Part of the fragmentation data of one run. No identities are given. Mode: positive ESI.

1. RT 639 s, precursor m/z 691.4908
105.0763 25
161.0602 17
161.0981 16
166.0065 17
182.0852 22
187.0752 17
197.9792 19
205.0877 58
206.0870 33
224.0964 17
226.9515 17
233.0769 26
234.1034 17
251.0927 100
252.1033 17
269.1011 55
286.0862 18
295.1150 17
317.1812 20
438.5085 20
480.5674 17
519.2889 38
579.3193 19
580.3386 19
631.4201 42
632.4183 47
687.4356 28
688.4698 48

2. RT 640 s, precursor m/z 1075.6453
226.9542 40
232.9510 8
301.2132 8
403.2178 8
412.7626 9
413.1908 10
423.2087 9
453.1802 11
468.8239 8
494.5688 8
495.6048 8
524.9196 9
558.8142 9
681.4857 10
703.8822 9
721.4101 9
806.6730 9
840.5266 10
868.4903 8
873.7286 10
939.5928 100
940.5984 61
941.6049 36
942.5962 10
969.4836 8
976.2731 11
1042.7786 8
1057.2250 10

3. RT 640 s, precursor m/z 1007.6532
115.9886 12
145.0030 11
158.9663 9
226.9536 19
242.9224 9
362.9287 15
369.8923 10
409.1812 9
430.9278 10
446.8914 10
453.1679 9
482.5370 10
494.5964 9
496.5795 10
566.8734 13
590.8741 9
702.8647 19
770.8544 11
839.4788 15
867.8170 9
870.7853 9
901.8890 9
908.3780 11
939.5960 90
940.5063 9
940.5995 100
941.6026 29
942.6282 12

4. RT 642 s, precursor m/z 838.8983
121.0617 9
146.9118 8
158.9651 12
176.9434 9
226.9544 100
227.9586 9
247.1368 9
272.9547 9
289.1441 8
295.9401 11
297.2114 9
351.2865 10
362.9264 35
379.9015 10
430.9168 16
431.9287 11
491.8571 9
498.9015 23
518.8167 10
566.8870 65
583.2507 35
584.2524 10
608.3463 9
634.8847 21
635.3311 9
702.8668 26
734.2196 9
770.8519 11

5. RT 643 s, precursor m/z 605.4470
99.0132 37
136.0505 34
137.0596 39
158.9659 59
200.9535 44
205.0886 39
208.1173 33
210.1314 35
216.9201 36
226.9513 51
264.9371 33
265.9842 34
267.1244 42
281.1373 36
288.1497 36
319.2351 45
336.9318 75
347.1844 38
388.9591 42
404.9127 47
422.7875 35
493.2768 54
571.8669 39
586.4423 34
601.6939 49
602.4669 39
603.4089 100
603.5157 60

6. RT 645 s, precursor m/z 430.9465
90.9764 9
149.0289 6
158.9656 20
159.9659 4
172.0334 3
184.8846 4
192.8500 7
224.9427 4
226.9536 100
227.9574 7
228.9597 3
252.8810 9
265.9575 4
271.1549 4
294.9400 4
311.2999 3
318.1757 5
320.8697 13
362.9286 9
365.1118 4
371.2393 4
385.3055 5
404.3244 4
428.3134 5
429.3171 3
429.4070 4

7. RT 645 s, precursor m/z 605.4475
131.1244 32
155.0690 33
158.9684 40
176.8393 34
179.0730 76
207.0684 38
225.0762 100
226.9465 50
235.0995 34
277.1474 37
279.1616 35
283.7078 32
288.8349 32
321.1301 45
338.1964 36
352.8229 35
361.2140 40
363.1524 57
381.1503 52
404.9167 42
470.7826 32
489.3074 32
493.2775 81
494.2779 50
514.8019 35
541.3234 34
545.3809 36
603.4101 80

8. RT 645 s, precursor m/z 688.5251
161.1049 24
169.0708 34
177.0888 38
187.0764 41
218.9197 24
223.0903 39
223.1349 26
233.0842 24
251.0935 92
269.1005 56
284.8136 26
289.1529 35
308.1516 36
325.1672 40
379.1632 25
437.2973 24
445.1840 25
459.2845 38
519.2824 46
520.2971 30
571.3976 33
573.2698 30
628.4638 54
629.4588 29
631.4154 45
685.4273 33
685.8179 25
686.4609 100

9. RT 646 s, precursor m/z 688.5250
159.0797 37
166.0653 23
187.9278 24
195.1059 24
199.0583 21
205.0861 62
207.1422 30
226.9542 48
233.0806 36
235.1089 22
251.0928 100
262.1362 22
265.9643 21
269.1037 28
269.1309 22
292.1961 21
307.1612 22
420.8998 22
461.2632 22
516.3292 45
517.3306 29
628.4568 44
631.4041 48
632.4089 27
684.0743 22
685.4341 39
686.4417 72
686.8195 21

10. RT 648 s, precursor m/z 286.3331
96.0890 30
150.9739 25
175.0187 37
184.0072 25
219.0203 40
220.9888 41
227.2558 30
227.9613 27
228.1716 33
240.9137 30
256.9341 26
268.3008 35
269.3042 41
275.2565 25
284.2970 79
284.3295 100

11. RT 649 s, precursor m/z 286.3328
132.9927 24
136.0597 28
144.1009 26
159.8227 28
184.8934 29
195.1477 28
216.9198 21
243.8781 26
245.8864 21
277.2936 26
281.8981 21
284.2952 100
284.3359 29

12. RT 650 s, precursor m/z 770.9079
123.0792 8
158.9648 12
171.1183 9
178.0612 8
226.9535 100
286.1497 8
294.9435 10
311.2260 7
317.1617 8
336.9171 7
338.1051 8
350.2415 7
353.2418 8
362.9236 32
363.9241 8
406.1952 8
430.9133 40
494.5617 7
498.9015 34
498.9496 8
499.9061 7
566.8903 41
567.8864 19
608.4123 8
634.8777 25
686.7408 8
702.8661 18
766.4526 9

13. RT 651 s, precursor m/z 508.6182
103.0971 38
146.1164 39
158.9634 43
164.0814 40
165.0514 42
211.1012 39
226.2547 51
226.9496 37
248.9909 38
249.1824 38
252.8708 37
256.3026 71
265.1231 47
285.3424 38
293.1694 40
306.9096 38
343.1470 40
371.1617 100
374.0241 53
395.2321 56
411.2313 41
414.7735 41
422.2221 50
432.9811 41
441.2983 63
494.4530 61
505.3474 75
506.5460 52

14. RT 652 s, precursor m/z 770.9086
90.9557 10
158.9649 39
176.9930 10
184.8879 10
226.1591 11
226.9529 100
259.9630 9
261.1449 11
276.1251 14
294.8774 10
325.8919 10
362.9298 31
373.3320 14
430.9144 40
455.3976 10
458.8264 14
498.9019 66
500.9043 16
516.5375 10
523.1654 10
566.8945 22
634.8671 15
656.3528 10
670.4716 14
690.3541 10
701.4079 15
702.8654 12
703.8762 19

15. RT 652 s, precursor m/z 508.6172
132.9812 35
177.1227 34
179.0903 34
183.1093 47
184.8852 28
188.9629 33
189.0286 34
197.0618 28
197.0953 31
226.9541 100
256.2614 52
265.1193 31
265.8085 32
270.3140 38
273.1147 34
293.1764 30
335.2431 37
371.1636 28
374.1282 28
393.2790 31
397.2109 34
416.7738 32
424.1543 32
441.3018 53
492.5603 41
505.3488 31
506.4861 39
506.5713 91

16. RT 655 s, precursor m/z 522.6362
123.0061 43
161.1026 34
184.8896 94
226.9515 39
235.1327 36
242.2860 29
252.8793 40
268.3046 30
270.3155 100
288.9393 34
307.1565 28
320.8669 54
339.2286 32
339.3605 31
388.8472 45
393.3609 29
419.2298 29
455.3110 45
456.8243 32
456.8711 27
484.9636 31
485.2791 28
490.3107 31
519.3577 31
519.5297 29
520.3221 29
520.3734 35
520.5759 74

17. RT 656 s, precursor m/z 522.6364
122.0701 9
151.0784 10
179.1085 10
181.0827 10
184.8919 20
195.0998 15
225.0796 10
226.9523 10
270.2794 15
270.3168 29
320.8641 19
322.0270 12
354.3264 12
388.8438 11
397.2694 12
409.2518 10
419.2794 12
435.3101 10
455.3133 24
490.8131 11
510.8496 10
516.3870 14
519.3157 11
519.3622 100
519.5161 10
520.2400 15
520.3716 57
520.5810 27

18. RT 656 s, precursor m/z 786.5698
163.0759 25
187.0718 25
226.9515 100
235.0961 23
254.1552 30
255.1408 36
297.0723 25
300.1599 29
301.1638 33
309.1719 24
318.1717 33
320.8676 25
328.1545 35
346.1673 31
347.1723 23
362.9285 45
430.9149 36
431.9356 25
456.8398 30
498.8978 24
515.8928 25
554.3375 27
617.3661 24
666.4687 58
670.4254 24
718.6473 24
726.4890 48
727.4931 51

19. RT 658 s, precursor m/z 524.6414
93.0320 1
144.9934 1
162.8681 1
164.1045 1
181.0879 1
184.8916 2
193.1176 1
194.1261 2
220.9826 1
223.1322 1
252.2733 1
252.8746 2
270.2796 2
270.3150 5
271.3200 2
306.8889 1
312.3249 2
320.8666 2
352.2592 1
388.8543 2
455.3118 3
479.5424 1
489.8055 1
511.8049 1
514.2339 1
521.3778 3
522.3646 2
522.5982 100

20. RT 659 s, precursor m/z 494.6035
163.1101 5
181.0847 27
226.9529 7
235.1323 19
242.2846 7
249.1485 90
250.1498 8
270.3159 5
319.2268 100
320.2296 18
379.2469 35
380.2482 7
492.5487 5

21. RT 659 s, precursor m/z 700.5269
59.9548 9
226.9525 100
228.1403 9
246.1553 16
256.1376 20
261.1131 11
274.1414 23
275.1476 13
292.1562 14
302.1396 11
310.1464 9
317.1741 14
320.1513 46
362.9266 30
365.2571 9
430.8399 10
430.9165 87
498.9010 36
528.3257 28
529.3366 18
566.8904 21
588.3535 12
640.4521 35
641.4550 11
642.4578 12
669.4685 11
698.4878 19
699.0158 10

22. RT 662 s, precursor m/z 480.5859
122.0701 65
155.1085 32
174.9418 33
179.1032 36
180.0978 31
181.0880 36
183.1094 40
185.0147 45
193.0862 33
205.1591 35
221.1187 66
222.1223 33
226.9506 51
228.2700 47
242.2876 35
249.1883 30
256.3003 55
302.0001 35
305.2081 100
306.2158 33
336.2573 35
366.2491 39
369.1449 31
403.7160 38
430.3429 31
439.1503 39
466.3700 31
477.3435 35

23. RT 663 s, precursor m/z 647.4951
154.8611 60
158.9642 100
193.0823 62
193.1154 71
205.0854 64
261.1094 64
269.9442 74
302.7618 69
311.0699 65
311.2928 57
321.1714 58
355.7968 62
362.9255 81
373.2319 90
388.9269 60
423.2040 78
424.1889 60
428.0354 60
442.8909 61
457.2719 65
489.2990 79
535.3244 95
537.3243 57
572.5939 68
576.3805 69
589.2922 57
612.4286 61
644.4130 81

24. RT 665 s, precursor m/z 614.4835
122.0200 24
158.9712 26
162.1073 26
177.0567 21
183.1015 23
226.9594 22
249.1546 20
263.1716 21
281.0976 19
311.1248 25
325.8743 24
383.1495 19
390.1878 49
391.1894 27
409.3217 20
415.2200 21
422.3823 20
451.3015 21
498.9015 22
502.3160 100
503.3141 59
533.0148 22
568.5455 22
570.4686 19
572.5805 19
611.3600 31
611.4224 92
611.9282 49

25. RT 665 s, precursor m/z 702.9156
158.9651 69
226.9539 85
226.9874 13
227.9552 12
228.1415 11
242.9284 16
247.1549 12
274.1454 16
294.9410 11
320.1468 13
362.9267 16
430.9138 100
498.9049 17
499.9090 13
528.3262 24
566.8926 23
588.3474 13
589.3396 11
590.3578 13
634.8885 23
640.4545 34
669.9600 36
674.9775 11
699.4401 13
700.1907 13
700.4736 68
700.5471 13
701.3948 17

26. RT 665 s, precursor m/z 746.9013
216.9258 11
223.1235 9
224.1024 10
226.9503 12
263.1296 9
265.1378 10
291.1497 9
297.0391 12
305.1697 9
362.9312 10
363.1649 10
363.2157 11
373.1979 9
379.2105 9
404.9417 10
423.2374 9
442.8661 14
472.8986 9
473.9041 11
494.5746 15
540.9034 10
550.2592 9
660.8113 12
709.3795 100
710.3859 31
711.3871 26
743.5309 14
744.8308 16

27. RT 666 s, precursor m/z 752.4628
146.1167 9
151.0717 9
218.9202 9
226.9540 12
294.9680 9
320.2347 9
362.9276 12
372.1531 9
393.1808 9
406.2320 9
425.2291 10
449.2876 9
479.0115 9
494.5605 12
495.5588 13
594.5211 8
614.4300 9
665.3969 10
673.4637 9
695.3619 14
709.3806 100
710.3851 70
711.3813 71
711.5255 9
712.3890 26
713.3950 9
748.8585 16
749.4937 12

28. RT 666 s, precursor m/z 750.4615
106.9532 7
158.9690 12
193.1216 6
226.9536 8
243.9470 7
265.1382 7
270.9790 6
304.2082 7
316.7376 7
320.8681 6
377.2299 6
403.1585 6
456.8326 7
494.5665 13
495.5710 8
569.3057 7
614.4466 8
693.3373 12
695.3495 8
696.4074 6
709.3805 100
710.3836 48
711.3815 37
712.3860 15
713.3853 18
746.8477 29
747.8491 20
748.8596 7

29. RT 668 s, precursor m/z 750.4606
126.9103 7
128.9605 5
139.0729 6
217.1081 5
226.9496 7
298.9186 5
329.2458 5
337.1707 6
362.9344 5
368.1805 5
375.1849 5
494.5730 8
549.3063 5
553.3215 5
653.3314 6
693.3568 9
694.3454 7
696.3513 6
709.3844 100
709.5300 5
710.3879 48
711.3786 54
712.3845 21
713.3929 15
746.8547 22
747.5858 8
747.8606 5
748.5213 7

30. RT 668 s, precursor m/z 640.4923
103.0612 67
137.0599 55
177.1154 51
180.9919 60
181.0883 51
185.0862 52
215.1075 70
226.9541 100
241.0472 61
242.9274 52
277.1322 52
277.1852 57
283.2621 55
301.1762 51
311.3117 57
350.2468 51
362.9649 58
370.8272 50
430.9401 54
432.2670 62
437.1644 50
440.1626 52
507.1405 64
507.3646 52
523.3312 50
547.5145 54
626.4752 60
637.9819 77

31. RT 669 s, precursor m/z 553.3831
194.1351 3
199.1012 4
209.1149 5
223.1313 11
226.9496 5
251.1729 3
253.1401 6
323.1619 3
338.3445 3
352.2306 4
381.2251 4
407.2723 3
441.2167 12
442.2196 9
483.2899 4
492.5545 4
497.2826 100
497.3570 6
498.2870 36
499.2873 6
500.2013 4
500.2859 5
518.3363 3
550.6306 8
551.3602 8
551.5765 4
551.6302 9
553.3884 3

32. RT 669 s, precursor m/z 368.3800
140.9800 12
144.1085 12
150.8740 10
184.8947 24
282.3152 58
283.3219 18
284.3430 9
296.3407 12
298.3256 10
298.9839 14
299.1388 11
301.1872 12
307.8144 12
308.3299 20
312.3306 9
324.3239 11
326.2488 9
326.3470 100
327.2811 10
327.3430 17
365.1782 11
366.1523 19
366.3683 9

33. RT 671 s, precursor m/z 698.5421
119.0896 12
125.9388 6
136.0505 6
151.0742 6
158.9663 10
171.0692 7
207.1081 6
225.1104 6
226.9518 100
242.9254 12
268.1269 7
311.2956 11
320.1453 12
362.9280 13
420.7810 7
425.1413 7
430.9205 31
463.3602 7
498.8979 9
566.8882 8
572.2713 6
611.4061 8
634.8807 16
669.4590 10
673.2318 7
695.4690 9
696.4696 7
696.6517 7

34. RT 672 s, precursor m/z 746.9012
135.0057 3
146.1286 3
158.9686 3
163.0764 3
200.9537 5
225.1549 3
226.9520 5
242.9270 3
247.1328 3
264.1018 3
294.9610 3
307.1574 3
311.6899 4
359.1812 3
362.9306 3
383.2155 3
424.4537 3
472.9152 4
477.2578 3
485.1184 2
495.5868 3
522.2331 4
693.3538 7
709.3809 100
710.3853 37
711.3829 15
743.5229 3
744.8360 7

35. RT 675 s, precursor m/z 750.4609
106.0701 1
222.1587 1
226.9535 2
267.1241 1
389.2809 1
430.9149 1
441.2852 1
489.1767 1
494.5603 1
599.2949 1
653.3228 2
693.3458 4
694.3560 3
695.3497 3
709.3815 100
709.9618 1
710.3829 47
711.3810 49
712.3842 13
713.3837 5
714.3762 1
746.8414 4
747.8503 2
748.8516 2

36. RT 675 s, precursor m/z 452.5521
111.0431 34
138.0654 27
181.0821 74
183.1019 100
185.0750 36
185.8879 28
193.1241 42
228.2829 39
243.2883 27
251.0111 33
257.2692 37
259.0346 47
261.0264 39
282.1657 33
292.2407 42
339.2163 38
377.3222 27
385.1776 81
387.2422 31
408.7947 36
410.3933 28
450.2794 30
450.3222 29

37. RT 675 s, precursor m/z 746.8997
125.9770 1
226.9514 3
249.1107 1
252.8745 1
265.9711 1
272.3167 1
282.3161 1
388.8531 1
389.2259 1
391.2462 1
412.3102 1
430.9118 1
473.8999 1
494.5614 1
540.8111 1
556.1414 1
609.9015 1
653.3101 2
693.3509 5
694.3472 2
709.3821 100
710.1405 1
710.2526 1
710.3837 29
711.3806 18
743.5659 1

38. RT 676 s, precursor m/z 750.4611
226.9518 3
430.9210 2
693.3502 3
694.3566 2
695.3486 3
696.3555 1
708.7266 1
709.3824 100
710.3853 43
711.3809 54
711.5199 1
712.3829 21
713.3829 4
713.6129 1
713.6922 1
746.8484 3
747.8477 3

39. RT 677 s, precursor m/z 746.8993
200.9555 2
226.9533 2
362.9328 1
441.2902 1
580.2672 1
653.3179 1
654.3223 1
693.3502 5
694.3517 2
695.3446 1
709.3816 100
710.3843 29
711.3820 20
714.4163 1
744.3998 1
744.8272 1

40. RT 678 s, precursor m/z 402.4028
150.0938 100
243.1271 18
268.2932 15
284.2686 17
345.2002 19
395.2314 15
400.3843 17

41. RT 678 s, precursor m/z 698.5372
57.0453 8
111.9486 9
132.9906 9
146.1168 8
158.9678 8
181.0836 8
218.1292 9
226.9523 100
250.1545 8
305.2256 9
311.2884 10
362.9281 20
371.1293 9
379.2457 8
420.8832 8
428.4687 9
430.9160 20
498.8992 10
529.2276 9
529.3282 8
566.8980 21
661.9835 10
669.4685 10
673.4849 9
695.5984 9
696.5202 16
696.5749 15
696.6487 13

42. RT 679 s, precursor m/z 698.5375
148.9582 9
158.9663 32
165.0867 8
173.0860 11
180.0443 9
193.1232 8
205.1304 10
212.0991 9
226.9524 100
235.1326 8
239.0848 9
261.1666 10
352.1908 9
362.9276 19
409.1308 8
430.9118 51
498.9007 22
507.2535 8
530.8373 8
566.8869 26
583.3717 9
613.3629 10
629.4276 9
634.8798 11
661.4531 9
664.4500 8
669.4600 8
695.4286 11

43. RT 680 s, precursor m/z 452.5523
124.0496 24
137.0592 22
138.0621 21
179.1035 28
180.9875 38
181.0878 54
183.0989 100
184.1005 20
190.9791 21
193.1232 20
196.0565 25
199.0769 25
226.2596 25
226.9558 24
235.1351 22
237.1408 21
239.1632 44
256.3078 22
261.0246 31
317.1566 21
320.8631 25
339.2130 20
368.9870 21
385.1781 22
437.3496 22
450.2341 22
450.3675 26
450.5043 21

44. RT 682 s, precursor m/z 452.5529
56.9384 35
124.0501 60
140.0500 46
164.1256 40
170.1928 37
181.0833 74
183.0687 40
183.0976 100
199.0748 41
199.1029 35
205.0509 35
208.1080 40
214.9546 35
216.9311 40
226.9614 42
228.2705 35
240.1755 36
254.3090 42
255.8980 34
291.2634 77
371.1609 40
380.4077 35
385.1856 37
412.2079 41
413.2630 33
419.0021 35
428.1996 34
450.5078 35

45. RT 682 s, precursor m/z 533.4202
49.9401 31
158.9662 43
165.0876 68
173.0810 33
181.0845 81
209.1190 51
223.0946 90
223.1354 69
226.8954 31
226.9524 91
251.1250 100
256.2642 49
270.3169 51
284.2967 96
306.1901 31
320.2481 36
335.2599 47
349.2737 43
375.2863 74
406.2705 51
407.2691 36
430.9048 41
433.2910 38
453.7934 45
524.8316 31
530.4853 36
531.3882 35
531.5339 38

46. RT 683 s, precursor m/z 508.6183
111.0472 35
151.0740 28
158.9661 31
181.0852 83
183.0992 33
205.8984 30
207.1336 27
223.0741 30
224.1350 30
226.9542 71
249.1544 27
256.2679 30
256.3072 33
257.2753 27
319.2696 28
333.2412 100
335.2068 39
371.1628 27
372.1951 40
393.2671 93
395.2117 37
397.2358 50
439.1974 32
466.3927 28
469.3286 72
505.8166 27
506.5290 52
506.5673 36

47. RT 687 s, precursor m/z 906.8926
200.9579 8
218.9231 9
226.9530 100
227.9563 12
296.9948 8
309.1310 9
362.9315 18
380.9405 10
430.9127 23
452.5196 8
494.5703 16
498.9036 17
566.8984 14
613.2866 8
634.8764 26
635.8793 12
702.8692 25
770.8532 38
774.3124 8
775.5032 9
804.4480 9
838.8300 11
839.4874 11
839.8600 9
849.9149 8
902.6008 9
903.6056 10
904.5936 9

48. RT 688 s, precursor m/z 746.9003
226.9562 1
521.2256 1
631.4341 1
693.3524 5
694.3504 1
709.3816 100
710.3848 33
711.3828 14

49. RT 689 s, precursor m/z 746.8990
226.9498 1
653.3132 2
693.3471 4
694.3521 1
709.3799 100
710.3847 29
711.3781 14
712.3875 1

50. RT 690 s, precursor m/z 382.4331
131.0879 74
158.1525 85
158.9657 69
159.1640 100
175.9592 70
179.0847 89
181.8994 65
209.0016 76
226.9550 85
296.3253 89
303.8945 67
314.9893 69
317.1471 80
322.3415 82
328.3383 82
342.3026 59
343.1429 87
354.8211 94
359.0275 70
379.2481 83

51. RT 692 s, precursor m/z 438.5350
181.0850 81
183.1022 38
184.8989 40
195.1282 36
214.2118 36
214.2476 38
215.9890 46
223.1323 38
226.9588 34
235.1670 43
242.8507 35
264.1698 38
272.0046 46
279.1787 40
298.3125 32
301.1958 46
319.2561 39
321.8602 37
330.9944 42
338.3910 37
371.1608 100
373.2361 41
380.1408 38
392.3210 42
400.1908 39
400.3620 50
422.5089 33
435.4817 33

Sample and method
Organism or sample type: Cyanobacteria
Acquired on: maXis
Preparation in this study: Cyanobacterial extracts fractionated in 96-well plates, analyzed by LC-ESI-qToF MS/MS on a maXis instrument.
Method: LC-ESI-qToF MS/MS, maXis
Project: Cyanobacteria
